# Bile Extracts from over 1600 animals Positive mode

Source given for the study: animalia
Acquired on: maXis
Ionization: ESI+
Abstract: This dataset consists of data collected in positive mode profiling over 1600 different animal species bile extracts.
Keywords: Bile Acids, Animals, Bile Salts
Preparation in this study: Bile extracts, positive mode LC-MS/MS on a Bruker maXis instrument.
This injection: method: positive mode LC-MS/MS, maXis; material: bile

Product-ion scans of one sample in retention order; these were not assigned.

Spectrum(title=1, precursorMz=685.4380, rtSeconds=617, peak_mz=np.array([685.437,617.511,617.477,618.516,317.170,359.025,615.495,360.018,299.073,619.525,618.434,429.066,683.526,371.224,226.949,401.232,176.059,225.032,355.054,619.462,615.388]), ab=np.array([1.00,0.46,0.32,0.25,0.20,0.13,0.13,0.11,0.09,0.07,0.06,0.05,0.05,0.04,0.04,0.04,0.04,0.04,0.03,0.03,0.03]))

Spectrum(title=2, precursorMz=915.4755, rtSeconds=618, peak_mz=np.array([226.952,158.961,294.938,780.545,722.484,847.601,643.544,472.906,913.690,781.545,913.639,164.006,227.954,849.727,320.958,146.983,228.956,782.562]), ab=np.array([1.00,0.40,0.10,0.05,0.05,0.05,0.04,0.04,0.04,0.04,0.04,0.04,0.03,0.03,0.03,0.03,0.03,0.03]))

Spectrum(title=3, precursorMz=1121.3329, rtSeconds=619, peak_mz=np.array([226.952,362.924,158.964,430.920,294.931,227.955,722.532,294.892,507.192]), ab=np.array([1.00,0.29,0.14,0.10,0.09,0.06,0.06,0.05,0.05]))

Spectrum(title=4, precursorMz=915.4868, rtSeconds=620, peak_mz=np.array([226.951,158.964,226.910,913.677,294.938,913.727,158.926,597.483,643.511,655.445,188.099,912.656,782.615,911.706,575.503,107.962,326.838,193.119,723.489,294.912]), ab=np.array([1.00,0.36,0.12,0.08,0.07,0.06,0.06,0.05,0.05,0.05,0.04,0.04,0.04,0.04,0.04,0.04,0.03,0.03,0.03,0.03]))

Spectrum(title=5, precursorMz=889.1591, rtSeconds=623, peak_mz=np.array([226.950,158.967,294.936,886.634,886.704,617.514,430.910,818.629,226.879,885.591,269.009,228.966,822.615,887.531,405.296]), ab=np.array([1.00,0.34,0.24,0.10,0.08,0.07,0.06,0.06,0.06,0.06,0.05,0.05,0.05,0.05,0.05]))

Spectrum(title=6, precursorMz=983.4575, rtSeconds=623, peak_mz=np.array([226.949,158.964,294.937,216.925,227.952,781.557,597.468,845.552,981.691,848.675,917.725,780.544,295.912,325.207,780.586]), ab=np.array([1.00,0.46,0.21,0.10,0.10,0.09,0.07,0.07,0.07,0.06,0.06,0.06,0.06,0.05,0.05]))

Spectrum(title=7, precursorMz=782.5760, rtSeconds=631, peak_mz=np.array([184.074,146.982,644.534,643.536,185.074,780.556,597.478,782.577,598.491,645.545,721.464,158.962,599.500,779.627,441.204,575.519,226.951,200.947,643.415,722.494,598.357,394.204,780.481,748.640,113.079,722.433,527.333]), ab=np.array([1.00,0.23,0.16,0.11,0.08,0.08,0.07,0.06,0.06,0.06,0.05,0.04,0.04,0.04,0.04,0.04,0.04,0.04,0.04,0.04,0.03,0.03,0.03,0.03,0.03,0.03,0.03]))

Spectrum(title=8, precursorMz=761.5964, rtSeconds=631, peak_mz=np.array([184.077,226.954,761.600,759.628,759.567,200.952,758.601,689.602,352.897,366.926,420.886,506.364,759.533,320.236,185.076,223.193,691.496,629.426,139.039,243.977,372.897,183.050,693.529]), ab=np.array([1.00,0.32,0.16,0.08,0.08,0.07,0.07,0.07,0.06,0.06,0.06,0.06,0.06,0.06,0.06,0.06,0.05,0.05,0.05,0.05,0.05,0.05,0.05]))

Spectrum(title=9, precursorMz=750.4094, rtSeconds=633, peak_mz=np.array([709.382,711.384,710.388,712.382,712.326,747.584,710.263,750.412,709.251,694.349,617.468,693.379,226.939,693.347,617.513,711.241,713.391,747.497,618.464,158.962,747.644,710.149,618.515,711.186,413.295,616.572,270.979,135.000]), ab=np.array([1.00,0.52,0.48,0.20,0.08,0.05,0.05,0.05,0.05,0.05,0.05,0.04,0.04,0.04,0.04,0.04,0.03,0.03,0.03,0.03,0.03,0.03,0.03,0.03,0.03,0.02,0.02,0.02]))

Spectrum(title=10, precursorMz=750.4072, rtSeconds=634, peak_mz=np.array([709.381,711.376,710.381,709.310,710.343,712.388,711.261,750.404,709.239,746.669,710.249,748.635,747.539,747.585,617.513,618.510,683.504,713.344,713.407,198.152,710.198,135.007,184.075,317.215,679.548,105.070,219.060,467.324]), ab=np.array([1.00,0.34,0.26,0.21,0.17,0.15,0.06,0.06,0.05,0.05,0.05,0.05,0.05,0.05,0.04,0.04,0.04,0.04,0.04,0.03,0.03,0.03,0.03,0.03,0.03,0.03,0.03,0.03]))

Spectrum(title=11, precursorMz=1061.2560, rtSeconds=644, peak_mz=np.array([1061.257,1059.258,299.061,226.957,239.093,355.059,167.057,432.081,240.097,923.746,242.098,303.052,225.032,356.069,301.069,924.698,226.042,223.158,358.057,361.040,360.017,362.995,387.107,357.062,420.963,300.065,359.022,300.004]), ab=np.array([1.00,0.82,0.14,0.13,0.12,0.07,0.06,0.05,0.05,0.04,0.04,0.04,0.04,0.04,0.03,0.03,0.03,0.03,0.03,0.03,0.03,0.03,0.03,0.03,0.03,0.03,0.03,0.03]))

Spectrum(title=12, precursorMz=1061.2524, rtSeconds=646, peak_mz=np.array([1059.263,1061.257,226.948,158.967,356.059,357.052,169.050,505.089,239.093,923.706,301.064,379.915,359.029,360.028,240.100,419.002,216.924,218.072,1058.802,1059.076,383.113,239.053,300.053,418.042,167.061,1058.999,402.994,353.837]), ab=np.array([1.00,0.99,0.18,0.10,0.09,0.08,0.06,0.05,0.05,0.05,0.05,0.05,0.04,0.04,0.04,0.04,0.04,0.04,0.04,0.04,0.04,0.04,0.04,0.04,0.03,0.03,0.03,0.03]))

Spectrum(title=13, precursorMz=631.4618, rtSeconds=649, peak_mz=np.array([233.075,631.470,226.952,158.970,294.944,226.925,234.071,158.949,628.563,264.246,147.991,629.431,360.251,149.024,95.090,235.065,288.132,627.521]), ab=np.array([1.00,0.38,0.30,0.10,0.08,0.07,0.06,0.04,0.03,0.03,0.03,0.03,0.03,0.03,0.02,0.02,0.02,0.02]))

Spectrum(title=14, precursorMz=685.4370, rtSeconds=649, peak_mz=np.array([685.436,619.520,620.530,619.461,619.359,362.231,620.481,346.993,361.245,617.487]), ab=np.array([1.00,0.49,0.16,0.12,0.07,0.07,0.06,0.06,0.06,0.05]))

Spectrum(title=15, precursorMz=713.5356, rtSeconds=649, peak_mz=np.array([645.544,646.530,647.558,631.476,709.557,644.538,401.255,710.564,643.512,158.964,711.387,373.230,711.592,306.016,349.186,666.492,309.013]), ab=np.array([1.00,0.34,0.13,0.10,0.10,0.08,0.07,0.07,0.06,0.05,0.05,0.05,0.05,0.05,0.05,0.05,0.05]))

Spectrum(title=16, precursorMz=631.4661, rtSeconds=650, peak_mz=np.array([233.075,631.464,226.949,158.964,234.077,317.204,232.998]), ab=np.array([1.00,0.59,0.16,0.11,0.08,0.03,0.02]))

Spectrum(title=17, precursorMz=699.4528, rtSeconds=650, peak_mz=np.array([631.466,226.952,233.077,632.472,158.968,633.487,633.435,294.940,234.041,633.401,294.902,631.303,521.164,404.909,426.221,396.960]), ab=np.array([1.00,0.50,0.36,0.27,0.23,0.11,0.06,0.05,0.05,0.05,0.05,0.04,0.04,0.04,0.04,0.04]))

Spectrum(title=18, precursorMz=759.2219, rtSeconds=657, peak_mz=np.array([299.061,184.073,359.025,239.095,167.056,225.045,226.953,429.085,300.059,355.069,360.021,415.035,344.965,361.031,216.921,226.041,301.051,285.010,227.036,503.104,240.097,416.032,281.035,352.902,356.078,430.076,341.028,167.027]), ab=np.array([1.00,0.67,0.59,0.56,0.30,0.29,0.27,0.25,0.23,0.22,0.19,0.19,0.19,0.16,0.16,0.16,0.16,0.15,0.14,0.14,0.14,0.13,0.12,0.12,0.12,0.12,0.12,0.11]))

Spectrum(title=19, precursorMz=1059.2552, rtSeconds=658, peak_mz=np.array([1059.261,355.072,226.952,299.061,357.064,239.096,167.055,300.062,360.028,158.967,923.720,225.048,169.057,359.024,239.063,851.631,356.080,221.079,240.095,420.992,216.918,356.025,241.087,295.080,285.010,417.028,313.101,297.092]), ab=np.array([1.00,0.25,0.23,0.15,0.14,0.10,0.10,0.08,0.08,0.07,0.06,0.06,0.06,0.06,0.06,0.05,0.05,0.05,0.05,0.04,0.04,0.04,0.04,0.04,0.04,0.04,0.04,0.04]))

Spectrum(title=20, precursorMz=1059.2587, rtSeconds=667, peak_mz=np.array([1059.251,355.070,239.098,301.067,225.042,415.040,430.094,226.946,356.068,360.029,299.049,355.041,359.029,167.060,358.079,240.100,851.687,226.911,357.049,431.083,380.655,434.054,158.958,447.914,505.065,300.062,489.052,301.043]), ab=np.array([1.00,0.27,0.25,0.25,0.22,0.22,0.19,0.15,0.14,0.14,0.13,0.12,0.12,0.12,0.11,0.11,0.11,0.10,0.10,0.10,0.09,0.09,0.09,0.09,0.08,0.08,0.08,0.08]))

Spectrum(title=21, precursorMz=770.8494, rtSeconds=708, peak_mz=np.array([226.953,158.960,294.934,184.077,700.619,362.912,703.581,359.225,162.038,767.580,704.636,146.982,172.088,433.953,611.553]), ab=np.array([1.00,0.16,0.12,0.07,0.07,0.06,0.05,0.05,0.05,0.05,0.05,0.04,0.04,0.04,0.04]))

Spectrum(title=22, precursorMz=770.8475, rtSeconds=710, peak_mz=np.array([226.951,158.965,184.069,362.913,227.959,703.627,294.917,156.992,362.873,767.638,357.285,430.250,177.011,293.940,109.101,767.708]), ab=np.array([1.00,0.19,0.15,0.14,0.13,0.09,0.07,0.06,0.06,0.06,0.06,0.05,0.05,0.05,0.05,0.05]))

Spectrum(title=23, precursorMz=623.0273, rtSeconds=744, peak_mz=np.array([540.005,623.029,477.985,393.969,475.986,558.018,455.977,351.963,413.978,415.977,290.923,541.018,331.949,478.976,289.940,557.948,457.984,287.948,329.957,291.926,245.936,373.965,352.931,353.964,125.996,333.945,542.008,309.944]), ab=np.array([1.00,0.90,0.32,0.32,0.29,0.27,0.17,0.14,0.14,0.13,0.10,0.09,0.09,0.09,0.08,0.07,0.06,0.05,0.05,0.05,0.05,0.04,0.04,0.04,0.04,0.04,0.04,0.04]))

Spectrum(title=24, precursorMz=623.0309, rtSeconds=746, peak_mz=np.array([540.005,623.035,477.990,558.016,393.969,475.989,413.974,455.983,541.005,415.970,331.952,351.958,539.931,289.942,287.949,559.037,457.977,329.959,291.936,411.973,478.980,353.951,395.963,373.961,204.964,290.925,309.949,416.967]), ab=np.array([1.00,0.85,0.40,0.33,0.24,0.22,0.18,0.18,0.14,0.13,0.13,0.11,0.10,0.10,0.08,0.08,0.07,0.07,0.06,0.06,0.06,0.05,0.05,0.05,0.05,0.05,0.05,0.05]))

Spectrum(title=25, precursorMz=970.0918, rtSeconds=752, peak_mz=np.array([349.059,644.011,350.070,643.917,622.034,390.097,390.056,367.069,645.024,726.638,348.977,637.014]), ab=np.array([1.00,0.35,0.16,0.09,0.09,0.06,0.05,0.05,0.05,0.05,0.05,0.04]))

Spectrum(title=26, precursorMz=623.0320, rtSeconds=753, peak_mz=np.array([540.005,623.030,477.987,558.016,475.995,393.971,455.987,413.976,415.971,541.011,331.957,351.960,289.943,457.979,353.959,291.938,395.966,329.952,333.953,478.984,559.020,287.950,269.939,352.945,373.969,311.947,309.950,349.957]), ab=np.array([1.00,0.89,0.40,0.35,0.29,0.23,0.23,0.18,0.15,0.15,0.14,0.11,0.10,0.08,0.07,0.06,0.06,0.06,0.06,0.06,0.05,0.05,0.05,0.05,0.04,0.04,0.04,0.04]))

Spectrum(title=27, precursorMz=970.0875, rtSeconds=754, peak_mz=np.array([349.051,644.002,350.057,622.030,348.982,645.002,621.997,367.072,350.016,644.903,929.542,171.983,348.913,783.629,349.113]), ab=np.array([1.00,0.48,0.20,0.13,0.11,0.10,0.09,0.07,0.07,0.06,0.06,0.06,0.06,0.05,0.05]))

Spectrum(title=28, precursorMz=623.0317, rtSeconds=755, peak_mz=np.array([540.006,623.030,477.990,558.017,393.967,475.993,455.986,415.974,413.972,541.010,457.980,351.956,289.947,331.951,287.947,291.938,395.968,373.970,353.955,352.942,411.980,290.928,248.977,354.940,125.993,414.966,309.949,559.024]), ab=np.array([1.00,0.85,0.37,0.34,0.27,0.23,0.21,0.17,0.15,0.14,0.10,0.09,0.09,0.08,0.07,0.06,0.05,0.05,0.05,0.05,0.04,0.04,0.04,0.04,0.04,0.04,0.04,0.04]))

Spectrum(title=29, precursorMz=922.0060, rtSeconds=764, peak_mz=np.array([301.140,922.007,644.018,302.150,645.019,672.851,793.293,610.858,452.903,175.031]), ab=np.array([1.00,0.44,0.14,0.14,0.06,0.05,0.04,0.04,0.04,0.04]))

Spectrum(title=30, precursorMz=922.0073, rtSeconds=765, peak_mz=np.array([301.140,922.017,302.141,644.004,622.036,301.082,643.921]), ab=np.array([1.00,0.55,0.36,0.12,0.09,0.07,0.05]))

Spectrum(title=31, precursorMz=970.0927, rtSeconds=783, peak_mz=np.array([349.052,644.017,350.059,390.085,367.072,644.995,353.018,301.010,207.099,707.654]), ab=np.array([1.00,0.62,0.12,0.09,0.08,0.07,0.07,0.06,0.05,0.05]))

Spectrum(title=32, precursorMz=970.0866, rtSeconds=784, peak_mz=np.array([349.057,644.004,350.054,367.074,225.039,644.933]), ab=np.array([1.00,0.27,0.18,0.10,0.05,0.05]))

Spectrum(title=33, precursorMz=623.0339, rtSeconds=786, peak_mz=np.array([540.006,623.033,477.989,558.016,475.993,455.984,393.971,413.976,331.953,541.009,415.973,289.947,351.960,457.984,269.939,395.971,353.955,478.989,125.992,416.961,373.963,291.938,329.960,333.948,352.944,287.942,245.937,290.922]), ab=np.array([1.00,0.95,0.37,0.35,0.25,0.25,0.25,0.19,0.15,0.13,0.12,0.10,0.10,0.09,0.06,0.06,0.05,0.05,0.05,0.05,0.05,0.05,0.05,0.05,0.04,0.04,0.04,0.04]))

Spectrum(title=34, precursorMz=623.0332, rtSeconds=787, peak_mz=np.array([540.005,623.032,477.989,558.018,393.967,475.996,455.988,413.976,331.956,415.972,541.007,289.942,351.960,457.985,333.952,478.987,559.021,539.892,311.945,269.937,309.951,353.960,290.926,373.963,329.953,395.968,291.935,287.947]), ab=np.array([1.00,0.92,0.42,0.34,0.27,0.22,0.18,0.14,0.13,0.13,0.12,0.12,0.09,0.07,0.07,0.06,0.06,0.05,0.05,0.05,0.05,0.05,0.05,0.05,0.05,0.05,0.04,0.04]))

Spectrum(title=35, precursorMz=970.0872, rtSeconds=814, peak_mz=np.array([349.060,644.015,350.067,367.072,390.088,348.934,416.935,749.656,452.818,350.015]), ab=np.array([1.00,0.28,0.15,0.13,0.08,0.05,0.04,0.04,0.04,0.04]))

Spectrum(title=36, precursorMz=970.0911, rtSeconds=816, peak_mz=np.array([349.059,643.988,644.021,350.065,348.973,646.010,289.028,299.047,368.050,360.035]), ab=np.array([1.00,0.28,0.26,0.14,0.09,0.07,0.06,0.06,0.06,0.05]))

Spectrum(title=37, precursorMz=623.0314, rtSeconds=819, peak_mz=np.array([540.005,623.033,477.989,558.018,393.971,475.994,455.986,413.977,415.972,331.957,541.009,351.958,457.982,289.944,353.958,559.024,269.938,478.982,333.948,290.925,395.968,287.951,291.939,311.943,125.992,416.965,329.960,373.966]), ab=np.array([1.00,0.90,0.36,0.35,0.27,0.26,0.22,0.15,0.14,0.14,0.13,0.09,0.07,0.06,0.06,0.05,0.05,0.05,0.05,0.05,0.05,0.04,0.04,0.04,0.04,0.04,0.03,0.03]))

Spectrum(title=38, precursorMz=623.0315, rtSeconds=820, peak_mz=np.array([540.006,623.033,477.988,558.017,393.968,475.993,455.987,331.952,415.971,541.007,413.977,351.960,289.942,457.987,478.987,395.966,353.956,329.961,290.931,287.950,291.936,204.977,373.965,333.950,245.938,125.992,247.933,269.941]), ab=np.array([1.00,0.80,0.36,0.31,0.23,0.20,0.18,0.14,0.13,0.13,0.12,0.08,0.07,0.06,0.06,0.05,0.05,0.05,0.05,0.04,0.04,0.04,0.04,0.04,0.04,0.04,0.04,0.03]))

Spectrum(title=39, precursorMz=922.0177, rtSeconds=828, peak_mz=np.array([922.013,301.140,302.102,644.004,424.901,623.043]), ab=np.array([1.00,0.66,0.10,0.07,0.05,0.05]))
